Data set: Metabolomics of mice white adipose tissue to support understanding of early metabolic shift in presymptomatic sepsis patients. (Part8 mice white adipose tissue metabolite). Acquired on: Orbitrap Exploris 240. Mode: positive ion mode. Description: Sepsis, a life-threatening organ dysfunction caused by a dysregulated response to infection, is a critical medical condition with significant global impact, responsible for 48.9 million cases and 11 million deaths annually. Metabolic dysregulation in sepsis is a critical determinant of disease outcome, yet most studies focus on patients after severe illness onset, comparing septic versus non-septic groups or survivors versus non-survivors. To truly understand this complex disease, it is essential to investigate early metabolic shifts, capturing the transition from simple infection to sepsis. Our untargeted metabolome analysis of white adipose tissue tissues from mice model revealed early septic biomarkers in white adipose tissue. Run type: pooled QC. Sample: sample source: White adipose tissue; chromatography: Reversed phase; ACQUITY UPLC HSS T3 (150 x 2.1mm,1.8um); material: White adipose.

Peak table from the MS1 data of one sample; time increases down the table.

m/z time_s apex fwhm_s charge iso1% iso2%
230.248 486 7.8e5 3 - - -
119.959 486 1.7e5 54 - - -
225.185 486 1.6e5 48 - - -
217.122 487 8.3e5 3 - - -
214.253 487 4.8e5 3 - - -
225.128 487 4.2e5 3 - - -
283.188 487 3.2e5 3 - - -
175.148 487 1.6e5 7 - - -
267.157 487 1.4e5 6 - - -
141.091 487 1.3e5 46 - - -
168.919 487 1.2e5 47 - - -
381.298 487 4.1e5 57 - - -
331.217 487 3.4e5 3 - - -
253.216 487 9.7e4 8 - - -
129.055 488 8.2e5 3 - - -
189.112 488 7.2e5 3 - - -
430.347 488 6.3e5 3 - - -
253.180 488 4.7e5 6 - - -
143.070 488 3.9e5 3 - - -
706.328 488 3.7e5 3 - - -
200.237 488 3.0e5 3 - - -
111.044 488 2.9e5 3 - - -
377.300 488 2.6e5 5 - - -
226.217 488 1.8e5 5 - - -
251.186 488 1.2e5 44 - - -
167.143 488 1.0e5 5 - - -
249.146 489 8.0e5 4 - - -
153.127 489 3.8e5 3 - - -
135.117 489 3.7e5 4 - - -
177.127 489 3.5e5 5 - - -
219.174 489 3.4e5 5 - - -
253.141 489 2.6e5 4 - - -
149.133 489 2.6e5 3 - - -
553.408 489 1.1e5 12 - - -
139.075 489 9.5e4 4 - - -
341.305 489 9.1e4 6 - - -
310.235 489 6.9e5 4 - - -
149.096 489 3.6e5 3 - - -
294.206 489 3.5e5 3 - - -
149.060 489 3.1e5 3 - - -
201.128 489 2.6e5 4 - - -
239.201 489 2.1e5 5 - - -
294.183 489 1.7e5 3 - - -
272.258 489 1.3e5 6 - - -
197.190 489 1.3e5 11 - - -
678.338 489 1.3e5 11 - - -
299.014 489 1.1e5 41 - - -
123.055 489 1.0e5 11 - - -
139.112 489 9.6e4 9 - - -
382.301 490 9.1e4 8 - - -
387.193 491 4.8e5 3 - - -
182.009 491 1.9e5 4 - - -
90.091 491 1.3e5 53 - - -
211.206 491 1.2e5 3 - - -
413.266 491 1.1e5 9 - - -
278.888 491 1.6e5 54 - - -
295.227 491 1.1e5 9 - - -
548.504 491 9.9e4 7 - - -
137.132 491 9.5e4 4 - - -
252.172 492 3.4e5 3 - - -
177.993 492 1.2e5 14 - - -
378.813 492 1.2e5 11 - - -
175.090 492 1.0e5 15 - - -
189.978 492 8.3e4 3 - - -
135.080 493 8.1e5 3 - - -
311.128 493 5.9e5 3 - - -
223.075 493 3.5e5 3 - - -
356.186 493 3.4e5 3 - - -
363.099 493 1.7e5 5 - - -
137.096 493 8.7e4 5 - - -
298.207 493 7.9e4 5 - - -
230.248 493 5.0e5 4 - - -
217.162 493 2.5e5 8 - - -
327.216 493 2.1e5 3 - - -
358.222 493 1.8e5 3 - - -
86.060 493 8.7e4 8 - - -
200.128 493 8.2e4 4 - - -
237.079 494 3.7e5 5 - - -
102.091 494 1.3e5 42 - - -
179.143 494 8.1e4 7 - - -
177.055 495 8.1e5 3 - - -
667.916 495 4.8e5 3 - - -
251.128 495 4.6e5 3 - - -
129.127 495 3.5e5 3 - - -
203.143 495 2.7e5 4 - - -
193.122 495 1.1e5 3 - - -
215.164 495 1.0e5 4 - - -
197.117 495 9.8e4 5 - - -
239.162 495 8.1e5 5 - - -
111.117 495 7.9e5 5 - - -
304.300 495 7.4e5 3 - - -
263.081 495 4.9e5 4 - - -
342.170 495 2.9e5 3 - - -
685.436 495 1.5e5 52 - - -
300.202 495 1.0e5 39 - - -
229.143 496 6.5e5 3 - - -
99.008 496 3.5e5 3 - - -
121.101 496 2.3e5 4 - - -
343.209 496 2.3e5 3 - - -
296.220 496 1.8e5 3 - - -
173.078 496 1.6e5 56 - - -
725.522 496 1.2e5 15 - - -
99.080 496 9.4e4 8 - - -
282.883 496 9.1e4 7 - - -
299.078 497 8.0e5 3 - - -
447.283 497 7.2e5 3 2 50 -
491.811 497 6.3e5 4 - - -
430.888 497 5.3e5 3 - - -
469.798 497 5.2e5 3 - - -
432.885 497 4.0e5 3 - - -
225.043 497 3.7e5 3 - - -
428.891 497 3.2e5 3 - - -
281.051 497 3.2e5 3 - - -
452.870 497 3.2e5 3 - - -
346.135 497 3.2e5 3 - - -
300.061 497 3.0e5 3 - - -
353.049 497 3.0e5 3 - - -
466.293 497 2.9e5 3 - - -
243.195 497 2.4e5 7 - - -
207.033 497 2.3e5 3 - - -
301.058 497 2.1e5 3 - - -
113.096 497 1.5e5 11 - - -
332.860 497 1.0e5 19 - - -
67.054 497 8.6e4 7 - - -
268.227 497 8.1e5 4 - - -
700.427 497 5.8e5 3 - - -
425.270 497 4.7e5 3 - - -
788.479 497 4.5e5 3 - - -
656.401 497 4.4e5 3 - - -
832.505 497 3.6e5 3 - - -
290.209 497 2.2e5 5 - - -
200.173 497 1.3e5 40 - - -
322.952 497 1.2e5 11 - - -
368.425 497 9.1e4 4 - - -
337.271 498 3.4e5 12 - - -
120.102 498 1.3e5 35 - - -
654.259 498 1.1e5 35 - - -
247.227 498 1.0e5 38 - - -
151.112 498 9.8e4 4 - - -
325.201 499 6.4e5 3 - - -
87.084 499 2.0e5 11 - - -
281.247 499 1.3e5 51 - - -
485.811 499 5.9e5 3 - - -
689.427 499 5.5e5 3 2 67 -
185.154 499 4.8e5 3 - - -
167.143 499 3.7e5 4 - - -
567.364 499 3.0e5 4 - - -
711.440 499 2.7e5 3 - - -
267.157 499 2.0e5 5 - - -
733.453 499 1.5e5 8 - - -
388.254 499 1.3e5 40 - - -
146.974 499 1.1e5 38 - - -
332.251 499 9.7e4 5 - - -
279.195 500 2.5e5 3 - - -
107.086 500 1.8e5 20 - - -
265.156 500 1.8e5 7 - - -
244.227 500 1.7e5 6 - - -
136.022 500 1.6e5 50 - - -
258.243 500 1.4e5 3 - - -
123.055 500 8.4e4 28 - - -
135.117 501 6.7e5 4 - - -
153.127 501 4.8e5 3 - - -
223.206 501 1.8e5 6 - - -
151.148 501 1.4e5 6 - - -
97.065 501 1.3e5 25 - - -
227.128 501 1.2e5 40 - - -
310.201 501 7.1e5 3 - - -
315.157 501 3.5e5 3 - - -
237.185 501 2.7e5 8 - - -
698.263 501 2.6e5 56 - - -
125.096 501 1.3e5 39 - - -
288.922 501 1.1e5 38 - - -
682.290 502 5.4e5 60 - - -
920.557 502 5.3e5 3 1 57 -
221.117 502 4.8e5 4 - - -
211.169 502 4.8e5 10 - - -
272.258 502 4.4e5 4 - - -
307.248 502 3.3e5 5 - - -
964.584 502 2.0e5 3 - - -
269.248 502 1.4e5 41 - - -
335.220 502 1.1e5 6 - - -
175.096 503 7.6e5 3 - - -
403.257 503 6.8e5 4 2 43 -
119.034 503 4.5e5 3 - - -
101.023 503 4.4e5 3 - - -
269.173 503 3.2e5 3 - - -
392.243 503 2.7e5 3 - - -
460.781 503 2.3e5 13 - - -
416.756 503 2.2e5 3 - - -
115.039 503 2.2e5 4 - - -
157.086 503 1.9e5 3 - - -
141.102 503 1.7e5 58 - - -
512.794 503 1.1e5 4 - - -
285.242 503 1.0e5 36 - - -
472.780 503 9.1e4 18 - - -
480.296 503 6.2e5 3 1 30 -
436.269 503 4.1e5 3 - - -
440.278 503 2.4e5 3 - - -
194.115 503 1.9e5 58 - - -
219.138 503 8.9e4 4 - - -
295.227 504 1.4e5 28 - - -
291.253 504 9.6e4 31 - - -
297.204 505 5.6e5 61 - - -
367.257 505 4.9e5 3 - - -
98.096 505 1.1e5 39 - - -
255.158 505 8.1e4 22 - - -
478.293 505 4.6e5 3 - - -
216.196 505 1.8e5 3 - - -
233.154 505 1.4e5 4 - - -
282.883 505 8.8e4 24 - - -
341.305 505 8.0e4 22 - - -
183.102 506 4.8e5 5 - - -
330.227 506 3.7e5 3 - - -
296.222 506 3.1e5 3 - - -
86.060 506 2.5e5 5 - - -
104.071 506 1.3e5 5 - - -
246.862 506 8.8e4 4 - - -
332.252 506 7.6e4 3 - - -
205.159 506 7.3e5 3 - - -
135.080 506 4.5e5 4 - - -
256.191 506 3.6e5 3 - - -
265.180 506 2.5e5 4 - - -
165.091 506 2.3e5 4 - - -
167.091 506 2.1e5 60 - - -
315.157 506 1.8e5 3 - - -
121.065 506 1.4e5 3 - - -
699.266 506 8.9e4 4 - - -
163.112 506 8.8e4 5 - - -
89.071 506 8.1e4 14 - - -
310.201 507 7.9e5 3 1 21 -
368.301 507 3.9e5 4 - - -
289.179 507 1.0e5 6 - - -
99.044 507 8.8e4 5 - - -
299.062 507 8.3e4 3 - - -
295.190 507 7.4e4 3 - - -
289.194 508 2.5e5 3 - - -
450.771 508 1.5e5 7 2 55 -
297.082 508 1.1e5 22 - - -
179.107 508 1.0e5 24 - - -
331.188 508 7.9e5 3 1 21 -
301.248 508 6.8e5 3 - - -
165.055 508 3.9e5 3 - - -
307.248 508 2.4e5 4 - - -
163.148 508 9.2e4 6 - - -
253.143 509 3.4e5 5 - - -
197.081 509 2.9e5 3 - - -
127.075 509 8.4e4 9 - - -
213.160 509 8.0e4 18 - - -
93.070 509 7.2e4 5 - - -
365.278 510 7.4e5 3 - - -
240.232 510 3.7e5 3 - - -
283.226 510 8.4e4 9 - - -
267.268 510 8.0e4 22 - - -
372.892 510 7.3e4 7 - - -
186.185 510 3.6e5 4 - - -
293.175 510 1.4e5 9 - - -
279.195 510 1.3e5 6 - - -
263.889 510 1.2e5 41 - - -
207.159 510 1.1e5 9 - - -
109.065 510 1.0e5 8 - - -
70.073 510 7.4e4 10 - - -
280.248 511 7.4e5 4 - - -
238.144 511 6.6e5 3 - - -
263.222 511 4.8e5 5 - - -
294.206 511 4.2e5 3 - - -
315.135 511 3.0e5 3 - - -
335.219 511 1.4e5 5 - - -
357.049 511 1.4e5 3 - - -
175.112 511 1.3e5 3 - - -
320.243 512 4.0e5 7 - - -
313.237 512 1.4e5 5 - - -
215.164 512 1.1e5 9 - - -
103.075 512 8.9e4 8 - - -
163.075 512 7.6e4 3 - - -
230.211 512 3.6e5 4 - - -
87.077 512 2.0e5 6 - - -
367.246 512 1.9e5 3 - - -
327.253 512 1.2e5 5 - - -
115.038 512 1.0e5 9 - - -
183.138 512 8.0e4 16 - - -
253.215 513 2.4e5 7 - - -
142.159 513 1.1e5 3 - - -
478.322 513 9.0e4 3 - - -
382.297 514 1.7e5 5 - - -
172.153 514 1.4e5 52 - - -
281.173 514 1.1e5 13 - - -
263.200 514 1.1e5 9 - - -
219.195 514 1.0e5 4 - - -
603.370 514 9.2e4 4 - - -
565.567 514 8.5e4 9 - - -
296.899 514 7.3e4 9 - - -
385.136 514 1.9e5 56 - - -
339.217 514 1.3e5 3 - - -
581.356 514 1.3e5 3 - - -
559.343 515 1.2e5 3 - - -
309.242 515 8.2e4 6 - - -
288.253 515 7.0e4 3 - - -
256.300 516 8.6e5 4 1 18 -
366.865 516 9.7e4 22 - - -
281.912 517 1.0e5 12 - - -
288.225 518 1.7e5 56 - - -
213.185 518 1.4e5 23 - - -
279.195 518 1.2e5 5 - - -
294.920 518 9.2e4 11 - - -
139.112 518 8.0e4 21 - - -
273.185 518 7.5e4 11 - - -
468.389 518 7.2e4 7 - - -
247.167 518 1.6e5 5 - - -
415.212 518 8.9e4 13 - - -
127.112 518 8.6e4 13 - - -
255.123 519 1.8e5 3 - - -
337.246 519 1.6e5 6 - - -
267.157 520 7.5e5 3 - - -
129.055 520 5.8e5 3 - - -
87.044 520 5.5e5 4 - - -
101.060 520 2.8e5 6 - - -
316.321 520 2.1e5 3 - - -
426.319 520 1.4e5 3 - - -
703.508 520 1.3e5 23 2 77 -
100.112 520 1.1e5 40 - - -
313.310 520 7.8e4 7 - - -
281.138 520 7.8e4 3 - - -
189.112 520 6.4e5 3 - - -
153.091 520 1.2e5 24 - - -
233.190 520 1.2e5 7 - - -
678.338 520 1.2e5 29 - - -
323.221 520 1.1e5 3 - - -
364.834 520 9.4e4 24 - - -
99.044 520 9.1e4 13 - - -
175.090 520 8.2e4 22 - - -
125.032 520 7.9e4 9 - - -
332.280 522 5.4e5 3 - - -
297.242 522 5.1e5 3 - - -
382.295 522 5.0e5 3 - - -
279.232 522 4.4e5 4 - - -
337.235 522 4.4e5 3 - - -
315.253 522 3.5e5 3 - - -
181.159 522 1.8e5 5 - - -
425.363 522 1.0e5 35 - - -
565.353 522 8.2e4 7 - - -
587.367 522 7.7e4 5 - - -
287.149 522 7.6e4 21 - - -
315.264 522 8.0e5 6 - - -
163.148 522 1.3e5 6 - - -
557.348 522 8.1e4 7 - - -
372.893 522 7.7e4 13 - - -
131.070 522 7.1e4 4 - - -
425.775 523 2.0e5 7 2 39 -
469.296 523 7.7e4 7 - - -
282.279 523 7.5e4 18 - - -
221.190 524 2.0e5 5 - - -
521.328 524 1.0e5 11 - - -
499.314 524 8.3e4 5 - - -
288.253 524 4.0e5 3 - - -
186.185 524 2.6e5 3 - - -
200.201 524 1.9e5 56 - - -
215.093 524 1.2e5 35 - - -
686.439 524 8.0e4 7 - - -
163.075 525 3.7e5 5 - - -
332.292 525 1.5e5 4 - - -
281.210 525 1.1e5 3 - - -
239.200 525 1.1e5 22 - - -
225.132 525 1.1e5 28 - - -
298.207 525 1.0e5 18 - - -
119.085 525 9.9e4 5 - - -
144.066 525 8.1e4 13 - - -
139.075 525 8.0e4 13 - - -
127.112 525 7.2e4 4 - - -
212.201 526 5.0e5 4 - - -
219.174 526 4.9e5 6 - - -
279.204 526 3.1e5 3 - - -
211.109 526 2.7e5 3 - - -
193.122 526 1.8e5 4 - - -
226.141 526 1.3e5 28 - - -
190.077 526 1.0e5 21 - - -
244.191 526 7.6e4 15 - - -
98.984 526 3.3e5 3 - - -
177.127 526 3.1e5 3 - - -
660.308 526 3.0e5 57 - - -
359.316 526 2.4e5 56 - - -
159.117 526 1.4e5 3 - - -
176.120 526 1.3e5 3 - - -
581.232 528 6.7e5 5 1 31 -
91.736 528 3.3e5 3 - - -
91.849 528 8.1e5 3 - - -
513.244 528 7.5e5 4 - - -
413.320 528 6.9e5 4 - - -
341.278 528 6.6e5 3 - - -
878.546 528 6.1e5 3 - - -
431.319 528 6.0e5 3 - - -
394.303 528 5.8e5 3 - - -
840.645 528 5.8e5 3 - - -
94.292 528 5.4e5 3 - - -
474.354 528 5.1e5 5 - - -
646.436 528 5.0e5 3 2 87 -
457.358 528 4.7e5 5 - - -
427.327 528 4.4e5 3 - - -
497.272 528 4.4e5 4 - - -
503.290 528 4.4e5 6 - - -
613.169 528 4.3e5 5 - - -
